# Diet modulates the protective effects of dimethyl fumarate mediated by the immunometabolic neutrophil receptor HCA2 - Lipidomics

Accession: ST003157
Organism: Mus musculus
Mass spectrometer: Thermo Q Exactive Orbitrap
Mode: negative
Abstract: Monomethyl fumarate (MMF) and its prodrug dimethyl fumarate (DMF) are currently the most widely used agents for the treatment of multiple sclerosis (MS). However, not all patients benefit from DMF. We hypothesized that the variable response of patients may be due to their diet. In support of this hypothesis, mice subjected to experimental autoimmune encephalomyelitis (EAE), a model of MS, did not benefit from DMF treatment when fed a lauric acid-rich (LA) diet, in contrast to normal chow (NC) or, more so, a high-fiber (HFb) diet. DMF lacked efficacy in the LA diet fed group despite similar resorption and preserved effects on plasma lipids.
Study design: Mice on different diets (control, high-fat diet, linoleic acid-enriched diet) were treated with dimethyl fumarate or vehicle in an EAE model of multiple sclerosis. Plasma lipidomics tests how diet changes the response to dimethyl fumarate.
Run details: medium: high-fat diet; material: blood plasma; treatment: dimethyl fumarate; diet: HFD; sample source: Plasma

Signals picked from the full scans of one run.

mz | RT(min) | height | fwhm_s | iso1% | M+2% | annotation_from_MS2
1573.872 | 1.19 | 3.0e6 | 11 | 86 | 36 |
1485.820 | 1.19 | 2.8e6 | 5 | 77 | 39 |
1617.897 | 1.19 | 2.7e6 | 11 | 87 | - |
1441.795 | 1.19 | 2.4e6 | 5 | 80 | 29 |
1397.769 | 1.19 | 2.4e6 | 5 | 64 | - |
1530.849 | 1.19 | 2.3e6 | 11 | - | - |
1661.925 | 1.19 | 2.1e6 | 5 | - | - |
269.087 | 1.31 | 2.2e6 | 10 | 9 | - |
560.590 | 1.31 | 9.1e5 | 10 | - | - |
500.635 | 1.31 | 8.7e5 | 10 | - | - |
444.673 | 1.31 | 8.3e5 | 10 | - | - |
502.632 | 1.31 | 8.2e5 | 10 | - | - |
562.587 | 1.31 | 7.6e5 | 10 | - | - |
514.284 | 1.43 | 1.6e6 | 13 | 34 | - |
343.995 | 1.48 | 3.7e6 | 63 | 11 | 2 |
329.030 | 1.53 | 1.8e6 | 15 | 10 | - | C16H9O8-
291.083 | 1.53 | 1.2e6 | 19 | 13 | - | EDTA, C10H16N2O8 [M-H]-
329.233 | 1.56 | 1.1e6 | 13 | 18 | - |
329.047 | 1.61 | 1.9e6 | 11 | 12 | 7 |
311.168 | 2.27 | 1.4e6 | 13 | 18 | - |
619.289 | 2.32 | 9.4e6 | 13 | 34 | 8 | LPI 20:4, C29H49O12P [M-H]-
562.315 | 2.32 | 5.6e6 | 13 | 31 | 5 | LPC 18:3, C26H48NO7P [M+HCOO]-
512.299 | 2.32 | 4.0e6 | 11 | 23 | 4 | LPC 14:0, C22H46NO7P [M+HCOO]-
502.294 | 2.32 | 2.0e6 | 13 | 25 | 5 | C25H45NO7P-
452.278 | 2.32 | 9.6e5 | 9 | 22 | - | C21H43NO7P-
595.289 | 2.40 | 1.0e6 | 12 | - | - | LPI 18:2, C27H49O12P [M-H]-
612.330 | 2.47 | 2.2e7 | 13 | 33 | 8 | LPC 22:6, C30H50NO7P [M+HCOO]-
552.309 | 2.47 | 1.5e7 | 13 | 30 | 7 | C29H47NO7P-
538.314 | 2.47 | 1.2e7 | 13 | 26 | 5 |
478.293 | 2.47 | 3.5e6 | 13 | 23 | - | C23H45NO7P-
1155.661 | 2.47 | 2.3e6 | 10 | - | - |
327.232 | 2.47 | 8.3e5 | 10 | - | - |
524.277 | 2.52 | 3.8e6 | 12 | 33 | - | LPE 22:6, C27H44NO7P [M-H]-
1675.997 | 2.52 | 2.4e6 | 11 | - | - |
656.317 | 2.52 | 1.4e6 | 21 | - | - | C30H52NNaO11P-
588.330 | 2.57 | 1.6e8 | 13 | 31 | 7 | LPC 20:4, C28H50NO7P [M+HCOO]-
528.309 | 2.57 | 8.7e7 | 13 | 32 | 6 | C27H47NO7P-
1131.661 | 2.57 | 1.6e7 | 10 | 52 | 18 |
303.232 | 2.57 | 6.0e6 | 16 | 29 | - |
632.356 | 2.57 | 2.3e6 | 14 | - | - |
582.283 | 2.57 | 1.3e6 | 12 | - | - |
325.183 | 2.57 | 1.3e6 | 14 | - | - |
1107.662 | 2.60 | 3.4e7 | 11 | 64 | 21 |
1626.990 | 2.60 | 7.4e6 | 11 | 103 | 58 |
1650.994 | 2.60 | 4.3e6 | 13 | 113 | 53 |
2146.317 | 2.60 | 1.8e6 | 11 | - | - |
602.346 | 2.60 | 1.7e6 | 14 | - | - |
1175.647 | 2.60 | 1.6e6 | 17 | 68 | - |
564.330 | 2.63 | 2.4e8 | 16 | 31 | 6 | C26H50NO7P [M+HCOO]-
504.309 | 2.63 | 1.2e8 | 13 | 27 | 5 | C25H47NO7P-
1083.662 | 2.63 | 3.4e7 | 11 | 60 | 21 |
500.277 | 2.63 | 8.3e6 | 16 | 33 | - |
1602.990 | 2.63 | 6.4e6 | 9 | 102 | 50 |
608.356 | 2.63 | 2.2e6 | 16 | 62 | - |
279.232 | 2.69 | 9.5e6 | 16 | 19 | - |
558.283 | 2.69 | 5.8e6 | 13 | 30 | - |
526.314 | 2.69 | 2.3e6 | 13 | - | - |
1019.609 | 2.69 | 2.1e6 | 9 | 59 | - |
2122.318 | 2.69 | 1.3e6 | 9 | - | - |
476.277 | 2.71 | 8.6e6 | 11 | 33 | - | LPE 18:2, C23H44NO7P [M-H]-
1151.648 | 2.71 | 2.6e6 | 6 | 57 | - |
632.317 | 2.71 | 2.2e6 | 22 | - | - | C28H52NNaO11P-
995.609 | 2.71 | 2.1e6 | 11 | 64 | - |
578.345 | 2.71 | 2.0e6 | 13 | - | - |
534.282 | 2.75 | 5.4e6 | 13 | 21 | - |
1059.661 | 2.85 | 1.3e6 | 10 | 77 | - |
552.329 | 2.85 | 9.6e5 | 14 | - | - |
590.345 | 2.89 | 1.2e7 | 14 | 31 | 8 |
530.324 | 2.89 | 8.5e6 | 14 | 28 | 7 |
614.345 | 2.94 | 2.4e7 | 14 | 37 | 7 | LPC 22:5, C30H52NO7P [M+HCOO]-
554.324 | 2.94 | 1.8e7 | 12 | 28 | 6 | C29H49NO7P-
1109.677 | 2.94 | 3.7e6 | 12 | 63 | 21 |
1086.680 | 2.94 | 1.0e6 | 14 | - | - |
339.199 | 2.94 | 1.0e6 | 15 | - | - |
1177.667 | 2.94 | 8.2e5 | 8 | 56 | - |
526.293 | 3.05 | 3.1e6 | 12 | - | - | LPE 22:5, C27H46NO7P [M-H]-
584.298 | 3.05 | 1.6e6 | 12 | - | - |
1035.662 | 3.09 | 6.9e7 | 15 | 53 | 19 |
2026.319 | 3.09 | 5.1e6 | 11 | - | - |
584.356 | 3.09 | 4.4e6 | 12 | 30 | - | C27H55NO10P-
2028.325 | 3.09 | 2.8e6 | 12 | - | - |
1598.978 | 3.09 | 2.7e6 | 14 | 53 | 27 |
540.330 | 3.14 | 3.4e8 | 15 | 29 | 6 |
480.309 | 3.14 | 1.1e8 | 15 | 26 | 5 |
1530.992 | 3.14 | 1.6e7 | 15 | 83 | 50 |
255.232 | 3.14 | 4.5e6 | 15 | 27 | - |
1103.648 | 3.14 | 3.2e6 | 15 | 74 | - |
608.317 | 3.14 | 2.2e6 | 25 | 33 | - |
2094.303 | 3.14 | 1.0e6 | 14 | - | - |
1557.008 | 3.18 | 3.1e6 | 13 | 79 | - |
947.610 | 3.18 | 1.6e6 | 13 | - | - |
2053.331 | 3.18 | 1.1e6 | 11 | - | - |
1061.677 | 3.23 | 1.6e7 | 17 | 60 | 19 |
452.277 | 3.23 | 7.9e6 | 11 | 28 | - | LPE 16:0, C21H44NO7P [M-H]-
1068.721 | 3.23 | 3.3e6 | 14 | 47 | - |
616.361 | 3.23 | 2.5e6 | 11 | 33 | - | LPC 22:4, C30H54NO7P [M+HCOO]-
556.340 | 3.23 | 2.2e6 | 11 | - | - |
1583.024 | 3.23 | 1.5e6 | 12 | - | - |
288.292 | 3.23 | 1.1e6 | 23 | - | - |
1129.664 | 3.23 | 1.1e6 | 19 | - | - |
